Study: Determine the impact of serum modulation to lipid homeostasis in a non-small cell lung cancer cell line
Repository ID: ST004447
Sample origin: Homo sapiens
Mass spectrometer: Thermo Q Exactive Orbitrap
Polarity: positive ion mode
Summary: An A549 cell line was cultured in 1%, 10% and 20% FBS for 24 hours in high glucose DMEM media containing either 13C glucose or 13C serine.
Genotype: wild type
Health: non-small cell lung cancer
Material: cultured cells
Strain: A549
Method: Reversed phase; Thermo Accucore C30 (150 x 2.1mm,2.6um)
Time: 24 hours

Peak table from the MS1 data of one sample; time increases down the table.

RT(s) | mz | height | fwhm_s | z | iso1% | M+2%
1195 | 608.553 | 2.3e5 | 6 | 1 | 42 | -
1195 | 584.543 | 2.1e5 | 6 | 1 | 55 | -
1195 | 320.297 | 2.0e5 | 6 | - | - | -
1195 | 599.523 | 1.3e5 | 4 | - | - | -
1196 | 646.538 | 8.0e5 | 6 | 1 | 35 | 19
1196 | 617.512 | 6.1e5 | 6 | 1 | 35 | 21
1196 | 628.549 | 5.7e5 | 11 | 1 | 41 | 78
1196 | 606.546 | 5.2e5 | 6 | 1 | 45 | -
1196 | 339.289 | 5.1e5 | 5 | 1 | 18 | -
1196 | 636.496 | 2.0e5 | 6 | - | - | -
1196 | 350.326 | 1.2e5 | 265 | - | - | -
1196 | 662.511 | 1.1e5 | 5 | - | - | -
1197 | 806.682 | 4.1e5 | 7 | 1 | 44 | 55
1197 | 643.528 | 2.3e5 | 7 | - | - | -
1197 | 698.593 | 2.2e5 | 13 | - | - | -
1197 | 645.595 | 1.6e5 | 3 | 1 | 61 | 76
1197 | 670.537 | 1.4e5 | 5 | - | - | -
1198 | 662.572 | 4.5e5 | 6 | 1 | 42 | 22
1198 | 665.582 | 3.8e5 | 5 | 1 | 44 | 25
1198 | 732.590 | 1.7e5 | 6 | - | - | -
1198 | 735.602 | 2.3e5 | 8 | 1 | 51 | -
1198 | 667.527 | 1.5e5 | 5 | 1 | 49 | -
1198 | 344.315 | 1.3e5 | 5 | - | - | -
1198 | 341.305 | 1.2e5 | 14 | - | - | -
1199 | 848.652 | 1.0e6 | 13 | 1 | 57 | -
1199 | 829.678 | 9.3e5 | 8 | 1 | 56 | 39
1200 | 626.635 | 4.6e5 | 6 | - | - | -
1200 | 823.640 | 3.3e5 | 12 | - | - | -
1200 | 608.625 | 2.1e5 | 6 | - | - | -
1200 | 648.617 | 1.9e5 | 5 | - | - | -
1200 | 630.333 | 1.3e5 | 9 | - | - | -
1200 | 801.684 | 5.3e5 | 8 | 1 | 61 | -
1200 | 591.620 | 1.2e5 | 4 | - | - | -
1201 | 756.591 | 2.4e5 | 20 | - | - | -
1201 | 766.616 | 1.2e5 | 9 | - | - | -
1201 | 753.638 | 5.0e5 | 12 | - | - | -
1201 | 755.644 | 3.8e5 | 11 | 1 | 39 | -
1201 | 846.292 | 3.1e5 | 6 | 1 | 81 | 63
1201 | 780.656 | 2.4e5 | 12 | - | - | -
1201 | 770.604 | 2.4e5 | 10 | - | - | -
1201 | 765.602 | 1.5e5 | 5 | - | - | -
1201 | 832.663 | 1.4e5 | 7 | 1 | 62 | -
1201 | 630.617 | 1.3e5 | 2 | - | - | -
1201 | 1219.364 | 1.1e5 | 2 | - | - | -
1202 | 839.679 | 9.1e5 | 9 | 1 | 48 | 66
1202 | 759.658 | 5.2e5 | 10 | 1 | 43 | 73
1202 | 843.692 | 4.0e5 | 8 | 1 | 49 | -
1202 | 797.624 | 2.5e5 | 12 | - | - | -
1202 | 783.669 | 2.2e5 | 10 | - | - | -
1202 | 781.659 | 2.2e5 | 9 | 1 | 58 | -
1202 | 847.706 | 2.1e5 | 8 | - | - | -
1202 | 767.683 | 1.3e5 | 9 | - | - | -
1202 | 803.689 | 1.3e5 | 6 | - | - | -
1202 | 800.654 | 5.1e5 | 17 | - | - | -
1202 | 829.735 | 5.1e5 | 9 | 1 | 59 | 41
1202 | 844.721 | 5.0e5 | 9 | - | - | -
1202 | 757.654 | 4.3e5 | 10 | 1 | 57 | -
1202 | 810.682 | 3.0e5 | 5 | - | - | -
1202 | 799.640 | 2.6e5 | 10 | - | - | -
1202 | 903.654 | 2.2e5 | 8 | 1 | 57 | -
1202 | 846.704 | 1.6e5 | 6 | - | - | -
1202 | 620.598 | 1.4e5 | 6 | - | - | -
1202 | 666.601 | 1.2e5 | 4 | - | - | -
1202 | 833.748 | 1.2e5 | 6 | - | - | -
1203 | 763.673 | 2.5e5 | 12 | 1 | 44 | 63
1203 | 849.713 | 1.1e5 | 5 | - | - | -
1203 | 443.341 | 1.1e5 | 9 | - | - | -
1204 | 796.621 | 5.6e5 | 13 | - | - | -
1204 | 750.628 | 4.0e5 | 12 | - | - | -
1204 | 754.641 | 2.7e5 | 10 | - | - | -
1204 | 667.598 | 1.3e5 | 6 | - | - | -
1204 | 752.636 | 6.4e5 | 12 | - | - | -
1204 | 845.699 | 3.1e5 | 8 | - | - | -
1204 | 845.724 | 2.8e5 | 11 | - | - | -
1204 | 836.165 | 2.1e5 | 8 | 1 | 51 | -
1204 | 826.659 | 1.8e5 | 14 | - | - | -
1204 | 735.564 | 1.5e5 | 17 | - | - | -
1204 | 332.320 | 1.1e5 | 3 | - | - | -
1205 | 664.592 | 3.9e5 | 6 | 1 | 55 | -
1205 | 893.626 | 2.3e5 | 12 | - | - | -
1205 | 920.645 | 1.4e5 | 11 | - | - | -
1205 | 680.612 | 1.3e5 | 3 | - | - | -
1205 | 709.651 | 1.1e5 | 4 | - | - | -
1205 | 579.582 | 4.0e5 | 8 | 1 | 42 | -
1205 | 702.548 | 2.0e5 | 6 | 1 | 52 | -
1205 | 576.535 | 1.4e5 | 8 | - | - | -
1205 | 646.582 | 1.2e5 | 3 | - | - | -
1205 | 895.633 | 1.1e5 | 6 | - | - | -
1205 | 838.713 | 1.1e5 | 3 | - | - | -
1206 | 824.652 | 1.1e6 | 13 | 1 | 49 | -
1206 | 832.697 | 5.6e5 | 6 | 1 | 60 | 63
1206 | 475.414 | 2.6e5 | 6 | - | - | -
1206 | 1336.412 | 1.5e5 | 5 | 1 | 105 | 109
1206 | 918.693 | 1.4e5 | 16 | - | - | -
1206 | 791.594 | 1.2e5 | 10 | - | - | -
1206 | 506.512 | 2.0e5 | 28 | - | - | -
1206 | 854.680 | 1.4e5 | 3 | - | - | -
1207 | 828.687 | 3.0e5 | 14 | - | - | -
1207 | 831.698 | 2.5e5 | 15 | - | - | -
1207 | 553.459 | 1.3e5 | 5 | - | - | -
